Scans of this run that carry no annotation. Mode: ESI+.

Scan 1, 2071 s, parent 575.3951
337.185,393 | 349.301,316 | 441.204,1562 | 463.360,938 | 487.521,867 | 515.547,778
516.829,423 | 517.613,1451 | 519.216,4436 | 520.010,533 | 529.542,370 | 530.528,10000
531.584,385 | 539.616,379 | 543.585,368 | 556.661,1285 | 557.541,6411 | 558.495,1270

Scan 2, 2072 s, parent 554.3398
117.037,803 | 129.069,736 | 207.047,10000 | 207.806,1359 | 221.092,2457 | 233.064,331
235.158,987 | 311.187,1329 | 325.201,1975 | 415.223,339 | 441.312,1656 | 469.343,649
496.476,549 | 518.745,1194 | 519.363,5273 | 535.574,941 | 536.499,1705 | 537.396,1675

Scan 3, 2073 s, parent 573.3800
513.380,305 | 515.294,765 | 516.463,314 | 517.342,1107 | 530.642,373 | 531.468,687
554.767,1642 | 555.474,10000 | 556.479,540

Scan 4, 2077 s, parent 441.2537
311.097,412 | 315.297,354 | 327.374,401 | 329.117,640 | 339.218,738 | 355.288,460
367.236,573 | 385.210,10000 | 385.992,598 | 395.345,3086 | 422.446,553 | 423.349,1394
424.371,1052

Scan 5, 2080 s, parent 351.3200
109.142,886 | 111.124,594 | 137.040,547 | 151.135,945 | 165.160,771 | 179.062,876
197.070,529 | 207.229,1179 | 221.228,550 | 225.188,812 | 253.215,695 | 267.228,1267
281.335,882 | 295.347,1024 | 305.356,1244 | 315.372,1686 | 321.390,4294 | 333.391,10000

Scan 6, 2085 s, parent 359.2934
135.036,546 | 149.003,2319 | 201.099,1165 | 215.109,1935 | 217.165,714 | 219.144,669
229.178,516 | 231.276,538 | 232.279,508 | 233.211,1415 | 257.202,660 | 275.210,669
285.102,353 | 297.367,3604 | 301.355,647 | 303.208,826 | 341.382,10000 | 342.213,767

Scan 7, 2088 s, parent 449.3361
123.138,342 | 137.097,317 | 151.193,511 | 165.196,328 | 375.459,526 | 376.421,309
389.426,2002 | 391.481,726 | 393.374,444 | 413.471,520 | 417.507,384 | 421.384,717
431.416,10000 | 432.383,751

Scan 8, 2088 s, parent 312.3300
125.099,423 | 126.144,305 | 139.124,561 | 142.158,409 | 157.174,323 | 186.134,447
210.203,454 | 213.264,941 | 234.106,398 | 254.305,994 | 270.042,300 | 294.272,10000
295.183,1847 | 297.210,342 | 298.257,313

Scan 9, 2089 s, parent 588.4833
91.063,648 | 123.079,676 | 140.143,733 | 151.946,603 | 164.919,731 | 193.236,697
196.930,688 | 230.868,745 | 331.785,697 | 431.321,699 | 475.335,1170 | 489.926,672
505.382,668 | 530.430,10000 | 579.731,597

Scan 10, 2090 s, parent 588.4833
444.083,897 | 475.302,1519 | 476.369,2167 | 500.659,999 | 503.427,2158 | 506.907,645
528.489,1936 | 530.521,7285 | 531.597,1053 | 532.372,901 | 542.483,1121 | 543.655,904
544.510,1478 | 552.567,781 | 553.521,1116 | 569.729,1036 | 570.593,10000 | 571.539,4470

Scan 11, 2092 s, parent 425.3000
99.083,2069 | 100.095,500 | 140.100,1284 | 141.097,794 | 155.142,776 | 156.186,605
219.202,513 | 233.184,507 | 267.234,471 | 285.245,410 | 313.258,698 | 323.263,514
341.284,2368 | 351.341,1075 | 369.294,10000 | 397.384,366 | 406.458,2180 | 407.367,2416

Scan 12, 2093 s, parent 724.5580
195.035,1707 | 199.167,308 | 227.200,518 | 518.403,1564 | 630.528,10000

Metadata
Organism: Homo sapiens
Mass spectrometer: LTQ Orbitrap Velos
Sample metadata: time: 48 h; material: primary human airway epithelial cells; method: lipidomics LC-MS/MS positive mode, HSS T3 column, LTQ Orbitrap Velos; treatment: mock infection
Data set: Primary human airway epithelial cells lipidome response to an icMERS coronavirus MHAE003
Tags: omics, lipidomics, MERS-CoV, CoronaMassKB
